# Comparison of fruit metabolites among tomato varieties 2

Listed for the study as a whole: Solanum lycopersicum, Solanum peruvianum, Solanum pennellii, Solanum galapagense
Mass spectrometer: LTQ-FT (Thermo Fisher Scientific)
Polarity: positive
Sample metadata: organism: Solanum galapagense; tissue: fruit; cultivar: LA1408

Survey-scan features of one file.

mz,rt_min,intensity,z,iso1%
821.911,3.74,8.8e3,-,-
309.000,3.82,5.7e3,-,-
810.971,3.85,3.6e3,-,-
810.937,3.88,3.2e4,-,-
1361.287,3.88,8.9e3,-,-
541.284,3.88,6.7e3,-,-
611.302,3.88,5.4e3,-,-
265.951,3.88,4.6e3,-,-
810.847,3.91,6.1e3,-,-
267.951,3.96,4.6e4,-,-
810.883,3.96,3.7e4,-,-
553.588,3.96,7.7e3,-,-
812.924,3.96,7.3e3,-,-
1218.512,3.96,3.8e3,-,-
811.440,3.99,1.1e4,-,-
810.951,3.99,1.0e4,-,-
821.414,4.08,7.3e3,-,-
610.244,4.08,3.1e3,-,-
819.923,4.10,4.6e3,-,-
553.252,4.13,9.7e3,-,-
553.599,4.16,2.5e4,-,-
811.384,4.16,1.4e4,-,-
1361.766,4.16,1.3e4,-,-
1115.576,4.19,6.7e3,-,-
309.001,4.22,8.6e3,-,-
376.034,4.24,8.5e3,-,-
1102.662,4.24,7.9e3,-,-
1361.269,4.27,1.3e4,-,-
625.278,4.27,8.7e3,-,-
265.954,4.30,7.5e4,-,-
267.951,4.30,7.1e4,-,-
376.039,4.30,7.1e4,1,15
553.263,4.30,4.4e4,-,-
810.936,4.30,4.3e4,-,-
540.614,4.30,4.0e4,-,-
819.420,4.30,3.1e4,-,-
1217.566,4.30,2.8e4,-,-
380.033,4.30,2.1e4,-,-
269.948,4.30,2.1e4,-,-
570.829,4.30,2.0e4,-,-
415.450,4.30,1.9e4,-,-
312.999,4.30,1.8e4,-,-
313.993,4.30,1.6e4,-,-
415.198,4.30,1.6e4,-,-
810.951,4.30,1.5e4,-,-
810.345,4.30,1.4e4,-,-
379.040,4.30,1.1e4,-,-
1115.564,4.30,1.0e4,-,-
641.272,4.30,9.5e3,-,-
610.243,4.30,6.7e3,-,-
1217.508,4.30,6.6e3,-,-
1124.643,4.30,6.4e3,-,-
309.988,4.30,6.2e3,-,-
829.872,4.35,5.0e3,-,-
830.398,4.38,1.2e4,-,-
810.383,4.44,4.5e4,-,-
267.952,4.50,5.2e4,-,-
608.270,4.50,4.1e3,-,-
835.417,4.52,4.3e3,-,-
810.884,4.58,1.9e4,-,-
1125.696,4.58,8.2e3,-,-
310.006,4.58,4.4e3,-,-
625.281,4.61,9.1e3,-,-
570.330,4.64,1.8e4,-,-
821.920,4.69,6.2e3,-,-
236.182,4.69,4.1e3,-,-
611.265,4.69,3.7e3,-,-
811.454,4.72,4.6e3,-,-
812.404,4.72,3.5e3,-,-
553.245,4.72,3.1e3,-,-
811.439,4.75,1.2e4,-,-
1119.737,4.75,8.1e3,-,-
1360.763,4.75,7.5e3,-,-
311.002,4.78,5.4e4,-,-
1219.568,4.78,5.4e3,-,-
380.034,4.80,1.7e4,-,-
269.948,4.80,1.6e4,-,-
1101.661,4.80,1.5e4,-,-
1361.770,4.80,1.2e4,-,-
547.937,4.80,7.2e3,-,-
553.588,4.80,6.8e3,3,63
818.899,4.80,3.6e3,-,-
610.263,4.86,1.2e4,-,-
1218.584,4.86,1.1e4,-,-
1115.569,4.92,1.3e4,-,-
1219.556,4.92,7.3e3,-,-
265.955,4.95,5.7e4,-,-
553.936,4.95,1.0e4,-,-
1118.742,4.95,8.3e3,-,-
1140.662,4.97,1.2e4,-,-
415.700,5.03,6.0e3,-,-
309.006,5.06,4.4e4,-,-
810.380,5.09,4.7e4,-,-
415.450,5.09,9.8e3,-,-
311.002,5.11,5.3e4,-,-
607.267,5.11,1.4e4,-,-
376.034,5.11,9.0e3,-,-
625.278,5.11,8.2e3,-,-
266.958,5.11,7.6e3,-,-
553.265,5.14,3.2e4,-,-
312.999,5.14,1.9e4,-,-
810.346,5.14,8.8e3,-,-
579.272,5.14,8.5e3,-,-
1218.512,5.17,5.8e3,-,-
267.951,5.26,6.2e4,-,-
311.002,5.26,5.6e4,-,-
641.274,5.26,8.6e3,-,-
378.037,5.33,5.2e4,1,13
1217.572,5.33,2.5e4,-,-
818.394,5.33,4.9e3,-,-
553.264,5.39,3.9e4,-,-
265.951,5.39,6.7e3,-,-
540.948,5.42,3.4e4,-,-
269.948,5.42,2.6e4,-,-
1361.267,5.42,1.6e4,-,-
811.903,5.42,1.4e4,-,-
377.042,5.42,1.2e4,-,-
611.278,5.42,1.2e4,-,-
1495.762,5.42,1.0e4,-,-
1123.643,5.42,9.2e3,-,-
843.459,5.42,8.8e3,-,-
570.316,5.42,6.5e3,-,-
834.915,5.45,1.4e4,-,-
553.936,5.47,1.1e4,-,-
267.951,5.50,8.3e4,-,-
609.242,5.50,1.6e4,-,-
415.449,5.50,1.5e4,-,-
376.034,5.50,1.1e4,-,-
1119.736,5.50,1.1e4,-,-
571.330,5.50,1.0e4,-,-
307.991,5.50,8.6e3,-,-
540.603,5.50,7.4e3,-,-
280.006,5.50,7.0e3,-,-
1101.625,5.50,6.7e3,-,-
610.316,5.50,5.4e3,-,-
309.005,5.53,7.5e4,-,-
378.036,5.53,6.7e4,1,12
834.414,5.53,2.3e4,-,-
821.413,5.56,9.6e3,-,-
810.846,5.56,7.9e3,-,-
810.380,5.59,4.8e4,-,-
810.937,5.59,3.1e4,-,-
1217.555,5.59,2.9e4,-,-
313.993,5.59,1.5e4,-,-
1114.562,5.59,1.4e4,2,81
1102.665,5.59,9.1e3,-,-
235.175,5.59,3.1e3,-,-
312.000,5.65,5.6e3,-,-
1123.710,5.71,2.0e4,-,-
1218.587,5.71,1.1e4,-,-
267.952,5.74,5.1e4,-,-
1217.510,5.83,8.4e3,-,-
1361.771,5.83,7.9e3,-,-
1139.661,5.86,1.5e4,-,-
377.042,5.86,1.1e4,-,-
236.184,5.89,3.4e4,-,-
235.143,5.89,2.8e3,-,-
1115.061,5.92,1.5e4,-,-
313.993,5.96,1.1e4,-,-
415.450,5.96,9.6e3,-,-
1219.576,5.98,6.4e3,-,-
235.193,5.98,4.5e3,-,-
553.932,6.02,1.2e4,-,-
267.951,6.05,5.4e4,-,-
1118.734,6.05,1.4e4,-,-
1140.662,6.05,1.1e4,-,-
1115.563,6.05,9.9e3,-,-
265.954,6.08,5.5e4,-,-
312.999,6.08,1.5e4,-,-
625.278,6.08,6.3e3,-,-
326.120,6.23,6.2e4,-,-
289.092,6.26,6.2e4,-,-
451.145,6.26,2.6e4,-,-
649.240,6.26,1.8e4,-,-
487.159,6.29,8.4e4,1,18
222.097,6.29,6.5e4,-,-
505.169,6.29,4.0e4,-,-
307.103,6.29,3.3e4,-,-
667.217,6.29,2.0e4,-,-
384.150,6.32,6.4e4,-,-
361.134,6.32,6.3e4,-,-
360.150,6.32,5.5e4,-,-
811.274,6.32,5.5e4,-,-
355.124,6.32,5.2e4,-,-
385.171,6.32,3.7e4,-,-
219.026,6.32,3.6e4,-,-
525.122,6.32,3.0e4,-,-
325.102,6.32,3.0e4,-,-
487.174,6.32,2.9e4,-,-
342.140,6.32,2.8e4,-,-
679.231,6.32,2.8e4,-,-
204.085,6.32,2.5e4,-,-
829.284,6.32,2.3e4,-,-
145.050,6.32,2.1e4,-,-
973.327,6.32,2.0e4,-,-
423.091,6.32,1.9e4,-,-
325.097,6.32,1.2e4,-,-
391.145,6.35,2.8e4,-,-
705.185,6.35,2.7e4,-,-
378.031,6.35,2.5e4,-,-
